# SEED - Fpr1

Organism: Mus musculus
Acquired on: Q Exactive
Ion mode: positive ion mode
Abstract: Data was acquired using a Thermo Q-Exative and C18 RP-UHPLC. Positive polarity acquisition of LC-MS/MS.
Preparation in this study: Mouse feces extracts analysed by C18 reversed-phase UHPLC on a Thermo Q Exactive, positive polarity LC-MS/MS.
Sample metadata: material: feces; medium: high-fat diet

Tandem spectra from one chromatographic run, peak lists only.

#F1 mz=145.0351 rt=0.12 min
56.9652|37
62.9294|22
84.9598|999
85.9630|26
97.0076|51
102.9702|199
120.9807|78
121.9661|138
122.0192|599

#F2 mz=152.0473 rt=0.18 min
58.0656|152
59.0734|238
70.9421|64
84.9597|46
88.0041|38
88.9524|22
100.0241|67
102.9479|14
105.0034|21
111.9683|188
113.9636|17
118.0349|14
128.0193|164
129.0200|24
129.9788|104
130.0167|18
146.0300|23
152.0472|999

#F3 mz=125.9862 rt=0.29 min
56.9652|67
84.9597|999
102.0218|28
102.9702|152
108.0113|185
120.9808|38

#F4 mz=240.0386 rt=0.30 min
84.0445|15
84.9597|60
126.0217|12
149.0123|14
166.0017|105
166.0720|11
181.9795|59
184.0124|317
185.0133|23
192.0171|12
199.9900|72
206.9659|12
210.0281|32
216.9504|48
222.0276|33
223.0111|17
234.9611|50
240.0386|999

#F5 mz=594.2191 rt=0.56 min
90.0666|36
111.0440|999
154.0629|944
240.7587|40
264.0993|205
477.7852|46

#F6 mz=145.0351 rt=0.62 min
56.9652|35
72.0810|130
84.9597|999
85.9629|25
97.0075|61
102.9702|206
112.1120|36
120.9807|88
121.9661|81
122.0192|853

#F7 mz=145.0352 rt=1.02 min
56.9652|34
72.0811|39
84.9598|999
97.0077|58
102.9703|195
120.9809|79
121.9662|91
122.0193|757

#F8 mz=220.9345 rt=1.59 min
82.1046|44
83.0159|50
90.9767|999
111.9608|42
137.0121|43
174.9849|189
196.9403|106

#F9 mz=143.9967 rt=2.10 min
56.9652|57
70.0128|70
79.0180|482
84.9597|999
88.0231|247
97.0076|35
102.9702|216
120.0236|79
120.9807|82
121.9661|55
122.0192|235

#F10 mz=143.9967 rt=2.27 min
56.9652|82
70.0129|125
79.0180|772
84.9598|999
88.0232|373
97.0076|38
102.9702|202
120.0236|87
120.9808|74
121.9661|60
122.0192|268

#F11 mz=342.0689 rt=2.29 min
202.0723|25
243.0745|116
246.0438|293
247.0521|73
248.0600|59
258.0445|242
263.0430|94
264.0544|231
276.0550|122
277.0610|29
279.0245|133
291.0230|184
294.0463|562
295.0493|22
306.0470|999
307.0493|68
324.0577|91
342.0679|58

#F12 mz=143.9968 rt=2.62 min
56.9652|100
70.0128|158
79.0180|999
84.9598|999
88.0232|489
97.0076|51
97.0285|21
102.9702|206
120.0236|100
120.9808|78
121.9661|103
122.0192|346

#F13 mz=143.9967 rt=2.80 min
56.9652|88
70.0128|184
79.0180|999
84.9597|495
88.0231|478
97.0076|28
102.9702|98
120.0236|52
120.9806|35
121.9660|62
122.0192|191

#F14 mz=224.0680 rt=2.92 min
93.0700|63
113.9636|991
114.9483|66
131.9742|382
132.9587|66
137.9639|206
141.9587|999
155.9747|966
156.9833|296
159.9460|146
159.9692|975
165.0551|142
174.9934|201
176.9807|150
177.9567|575
182.9612|57
199.9962|201
200.9724|709

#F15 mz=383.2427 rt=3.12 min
122.0599|144
180.1019|999
181.1046|87
301.1541|360
302.1582|75

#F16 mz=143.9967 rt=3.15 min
56.9652|89
70.0128|166
79.0180|999
84.9597|440
88.0231|487
97.0075|22
102.9702|93
120.0235|54
120.9807|38
121.9660|81
122.0191|210

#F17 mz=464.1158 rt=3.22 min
70.0654|80
90.9977|56
150.1134|53
236.0603|81
254.0698|104
285.2479|70
323.1386|61
359.1271|999
360.1309|70
368.6809|54
377.1383|131

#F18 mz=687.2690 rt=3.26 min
51.9701|23
81.8674|26
127.0816|28
164.0714|28
286.1268|32
343.1648|999
344.1690|122
379.0266|36
387.6659|33
404.1950|42
450.2006|66
464.2165|183
465.2241|120
466.2335|159
589.3029|242
639.4302|42

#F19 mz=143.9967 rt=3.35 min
56.9652|86
70.0128|168
79.0180|999
84.9598|358
88.0232|459
97.0076|21
102.9702|72
120.0236|41
120.9809|27
121.9661|77
122.0192|171

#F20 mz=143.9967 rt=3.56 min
56.9652|82
70.0128|156
79.0180|999
84.9597|253
88.0231|437
102.9702|58
120.0236|30
121.9661|78
122.0191|148

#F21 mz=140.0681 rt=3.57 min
56.9652|709
74.0966|584
75.0999|25
80.9451|20
97.9912|46
98.9841|23
114.0889|56
116.0021|28
116.9654|104
116.9717|18
140.0681|999

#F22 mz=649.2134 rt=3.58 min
77.0669|28
232.8886|33
414.4265|37
435.9786|36
461.0339|33
516.2089|132
534.2194|999
535.2234|156
552.2300|731
553.2360|60

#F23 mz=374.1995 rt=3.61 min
333.0624|999
334.0639|117
374.1996|58

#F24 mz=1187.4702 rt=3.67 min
126.0219|409
208.0644|202
209.1319|98
227.1440|93
235.1482|78
253.1586|108
317.2258|130
319.0754|75
335.2365|999
336.2408|73
353.2466|137
378.9586|73
427.2130|64
460.2523|636
478.2619|877
479.2623|72
496.2729|73
514.2805|91

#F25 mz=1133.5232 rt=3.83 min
58.9323|58
87.0772|69
127.1447|68
148.0039|999
395.2557|530
484.2478|106
502.2595|257
520.2682|579
538.2789|243
1050.2915|76
1084.0754|83

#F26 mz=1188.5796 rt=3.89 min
343.1651|506
344.1726|999
345.1771|89
468.2517|97
469.2554|69
591.3172|23
592.3174|25
593.3332|582
594.3341|97

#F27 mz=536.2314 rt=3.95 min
69.9562|20
95.0854|25
126.0215|32
148.0038|797
192.8895|22
337.2507|30
360.6733|24
393.2399|39
411.2483|34
417.1600|24
464.2741|44
500.2140|99
518.2556|159
536.2346|999

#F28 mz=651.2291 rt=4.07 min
180.1020|23
432.6834|20
500.2150|37
518.2238|93
536.2349|999
537.2413|121
554.2433|104
555.2515|21

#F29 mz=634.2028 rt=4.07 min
60.9358|30
148.0041|213
295.6815|34
433.9002|35
445.8248|37
502.2670|43
518.2236|41
520.2701|81
536.2347|999
537.2346|193
554.2458|51
629.0710|40

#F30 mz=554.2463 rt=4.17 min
52.9762|19
73.9478|21
121.1006|21
162.9881|25
259.8164|21
359.2684|26
452.9711|23
500.2127|42
506.9211|22
518.2238|32
536.2329|125
537.2347|26
540.0854|22
554.2462|999

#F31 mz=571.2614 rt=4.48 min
125.8485|50
126.0216|78
148.0042|88
203.0945|49
260.7481|49
294.3232|51
437.2715|52
471.3070|72
472.3108|260
518.2910|87
553.2486|212
571.2601|999

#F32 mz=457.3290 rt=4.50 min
60.9363|57
107.0856|87
121.1013|120
306.8826|109
384.4648|83
457.3306|999

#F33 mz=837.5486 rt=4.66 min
70.8905|30
429.2611|999
430.2650|289
431.2732|226
432.2772|37
585.5691|33

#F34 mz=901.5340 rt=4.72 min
164.9178|48
331.7304|50
411.2201|100
429.2313|309
447.2411|762
448.2480|72
465.2520|999
511.2574|109

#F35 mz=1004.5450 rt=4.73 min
126.0220|383
159.1172|35
199.1483|37
208.0640|124
209.1322|130
211.1484|26
213.1646|62
227.1441|124
227.1793|69
319.2414|213
337.2525|498
338.2556|24
462.2670|999
463.2711|140
464.2814|138
480.2789|331
482.2949|24
498.2895|118

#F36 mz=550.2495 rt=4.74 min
107.0856|38
140.0682|999
141.0719|266
147.1166|35
159.1172|41
407.1652|39
409.1832|126
425.1776|37
427.1936|427
428.1940|35
444.1938|43
445.2035|891
446.2061|139
463.2110|114
481.2266|48
509.2195|793
510.2243|52
527.2282|67

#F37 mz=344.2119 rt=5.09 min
146.0600|101
147.0553|130
161.0710|37
162.0551|24
172.0392|27
180.1013|20
205.0609|30
206.0689|65
207.0768|33
216.0654|23
219.0768|68
284.2006|166
285.1958|522
327.2063|20
328.1875|20
344.2125|999

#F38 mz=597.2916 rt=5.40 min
126.0220|656
161.1326|83
175.1482|90
199.1480|104
201.1648|151
208.0637|193
209.1324|119
215.1794|135
319.2415|116
320.2445|86
337.2528|232
338.2566|116
339.2690|139
462.2672|347
463.2697|166
464.2827|999
465.2883|173
482.2929|86

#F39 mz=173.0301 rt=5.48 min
72.0812|47
87.0441|298
90.9032|34
99.0032|117
122.0193|644
130.0394|94
130.9667|30
131.9299|32
132.0036|220
148.9773|72
149.9404|83
150.0143|999
151.0181|28

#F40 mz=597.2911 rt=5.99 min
121.1010|47
126.0221|578
149.1324|49
161.1322|57
201.1646|170
208.0641|141
209.1331|44
215.1802|102
227.1438|47
319.2423|51
321.2562|59
337.2521|198
338.2560|92
339.2692|210
462.2684|231
463.2693|160
464.2829|999
465.2852|161

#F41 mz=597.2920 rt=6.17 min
126.0220|509
147.1168|45
175.1485|57
197.0820|56
199.1480|50
201.1637|163
208.0641|135
209.1324|57
215.1801|106
227.1429|60
319.2411|54
337.2516|189
339.2679|138
462.2651|204
463.2705|100
464.2827|999
465.2859|133
482.2942|56

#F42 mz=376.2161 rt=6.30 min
129.0325|36
193.8645|35
199.1102|33
299.1601|29
317.1778|536
318.1812|44
335.1513|53
335.1891|999
336.1927|78
353.2009|139

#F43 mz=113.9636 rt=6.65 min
62.0241|44
71.0293|999
72.9374|81
74.0603|35
80.0345|183
90.9477|38
91.0010|37
100.0243|30

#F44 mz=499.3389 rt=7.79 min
59.0493|7
87.0443|7
90.9766|148
100.9196|6
126.0216|7
158.9643|91
226.9518|88
305.2050|8
314.0777|8
481.3256|13
490.3000|8
499.3387|999

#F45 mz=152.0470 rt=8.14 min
59.0733|41
78.9990|66
87.0041|146
88.0042|999
89.0019|236
97.0095|583
98.0072|127
100.0142|157
109.0193|35
111.0202|225
112.0181|48
113.9636|45
115.9640|210
116.9724|36
117.9596|44
133.9745|110
138.9799|118
152.0471|148

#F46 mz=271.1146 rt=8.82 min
52.0493|31
55.9368|35
61.9514|30
62.0890|31
135.0029|66
148.0867|48
184.8892|678
185.8893|66
248.1787|37
271.1152|999

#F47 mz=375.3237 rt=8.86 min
73.0287|58
80.9480|129
90.9767|390
123.1412|67
126.9483|59
184.8882|82
375.3251|999

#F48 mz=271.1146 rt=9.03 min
53.0350|24
57.0703|20
124.0877|30
135.0025|120
141.8411|26
148.0867|30
184.8889|522
185.8893|53
220.2779|25
230.1381|29
254.1388|30
271.1145|999

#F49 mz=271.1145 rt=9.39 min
65.9487|38
100.0948|34
112.8713|34
135.0028|245
162.9974|52
184.8887|335
203.0650|46
230.1403|72
271.1148|999
